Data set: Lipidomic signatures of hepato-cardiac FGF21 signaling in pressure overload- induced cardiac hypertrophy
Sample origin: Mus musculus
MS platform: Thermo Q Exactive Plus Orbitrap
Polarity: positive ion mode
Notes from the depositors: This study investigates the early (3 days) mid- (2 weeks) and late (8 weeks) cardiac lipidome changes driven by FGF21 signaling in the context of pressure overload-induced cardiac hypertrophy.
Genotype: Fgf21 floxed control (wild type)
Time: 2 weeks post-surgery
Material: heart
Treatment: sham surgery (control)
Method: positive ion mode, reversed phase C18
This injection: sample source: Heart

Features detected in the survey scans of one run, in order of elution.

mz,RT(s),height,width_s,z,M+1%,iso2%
815.5355,542,4.8e5,15,-,-,-
732.5891,542,3.8e5,16,-,-,-
756.5556,542,3.3e5,13,-,-,-
484.3835,542,1.9e5,24,-,-,-
196.2458,542,1.9e5,8,-,-,-
196.3661,542,1.2e5,8,-,-,-
879.6351,544,5.4e5,13,-,-,-
371.3148,544,1.7e5,17,-,-,-
486.5025,544,1.5e5,7,-,-,-
200.4977,545,7.4e5,13,-,-,-
202.7745,545,6.4e5,11,-,-,-
226.1197,545,2.3e5,9,-,-,-
868.6302,545,1.9e5,8,-,-,-
665.4601,545,1.6e5,11,-,-,-
778.5759,546,1.5e6,16,-,-,-
651.5034,546,1.2e6,6,-,-,-
202.7718,546,4.1e5,7,-,-,-
810.8453,546,3.1e5,13,2,149,-
865.6384,546,2.9e5,9,-,-,-
200.6206,546,2.0e5,13,-,-,-
200.3746,547,1.1e6,13,-,-,-
868.6517,547,1.1e6,24,1,61,-
200.3719,547,7.3e5,11,-,-,-
200.5020,547,5.3e5,13,-,-,-
200.4994,547,4.7e5,15,-,-,-
907.6890,547,4.2e5,15,1,82,-
200.4951,547,3.7e5,13,-,-,-
200.6251,547,3.4e5,11,-,-,-
809.8404,547,3.2e5,15,-,-,-
198.2633,548,5.4e5,11,-,-,-
793.2811,548,4.3e5,8,1,52,-
198.2608,548,3.5e5,11,-,-,-
200.6229,548,2.6e5,11,-,-,-
893.6720,549,1.8e6,14,1,68,32
791.8189,549,4.3e5,11,-,-,-
893.6525,549,3.1e5,17,1,77,-
341.3042,549,2.2e5,6,-,-,-
880.6604,550,1.8e6,14,1,26,-
779.5792,550,9.4e5,16,-,-,-
652.5042,550,8.0e5,18,1,35,-
880.6375,550,3.2e5,16,-,-,-
203.5321,550,2.5e5,8,-,-,-
846.6347,551,6.0e5,11,1,67,-
651.4903,551,5.4e5,7,1,50,-
745.5932,551,2.4e5,13,-,-,-
205.8613,551,2.3e5,10,-,-,-
814.5329,552,8.2e5,28,-,-,-
808.6204,552,3.1e5,9,-,-,-
205.9886,552,1.2e5,7,-,-,-
183.1014,552,1.2e5,29,-,-,-
809.6536,554,1.6e6,11,-,-,-
758.5708,554,1.6e6,43,1,45,-
579.5340,554,3.7e5,14,-,-,-
772.6137,554,1.4e5,17,-,-,-
205.9908,554,1.4e5,7,-,-,-
605.5497,555,2.3e6,14,1,39,9
790.5603,555,2.2e6,15,1,45,-
776.5599,555,2.1e6,11,1,53,-
702.5433,555,1.4e6,9,1,54,-
749.7316,555,2.7e5,8,-,-,-
738.5433,557,7.9e5,12,1,48,-
746.5692,557,2.3e5,15,-,-,-
804.5889,557,1.1e5,10,-,-,-
858.5962,558,1.2e6,11,1,51,-
794.5906,558,7.5e5,6,-,-,-
708.5557,558,3.2e5,11,1,50,-
227.1273,558,9.5e4,13,-,-,-
362.2166,558,8.7e4,9,-,-,-
540.4467,558,7.8e4,12,-,-,-
179.1064,558,7.7e4,15,-,-,-
564.5345,560,6.5e5,10,1,32,-
832.5837,560,6.0e5,18,-,-,-
874.5695,560,1.3e5,9,-,-,-
896.6754,560,1.3e5,7,-,-,-
586.5222,560,1.2e5,7,-,-,-
625.6435,560,1.1e5,9,-,-,-
894.6455,560,9.4e4,7,-,-,-
297.2418,560,8.8e4,11,-,-,-
502.3155,560,8.2e4,9,-,-,-
496.4206,560,7.9e4,7,-,-,-
658.5403,562,6.7e5,14,1,51,12
862.6106,562,3.1e5,15,-,-,-
546.5239,562,2.8e5,10,1,47,-
821.5881,562,2.8e5,7,-,-,-
832.5635,562,2.8e5,11,1,78,-
796.6207,562,2.1e5,5,-,-,-
782.6070,562,2.0e5,9,1,65,-
318.1905,562,1.0e5,16,-,-,-
170.0961,562,1.0e5,10,-,-,-
369.4277,562,7.8e4,6,-,-,-
745.6217,563,1.4e6,11,1,45,11
169.1696,563,1.0e6,10,-,-,-
756.5911,563,6.3e5,15,1,38,-
856.5812,563,1.9e5,10,1,59,-
150.1274,563,1.8e5,16,-,-,-
772.5256,563,1.4e5,9,-,-,-
346.2216,563,1.0e5,7,-,-,-
432.2795,563,9.7e4,11,-,-,-
764.5592,564,1.0e6,10,1,49,14
790.5404,564,2.1e5,7,1,58,-
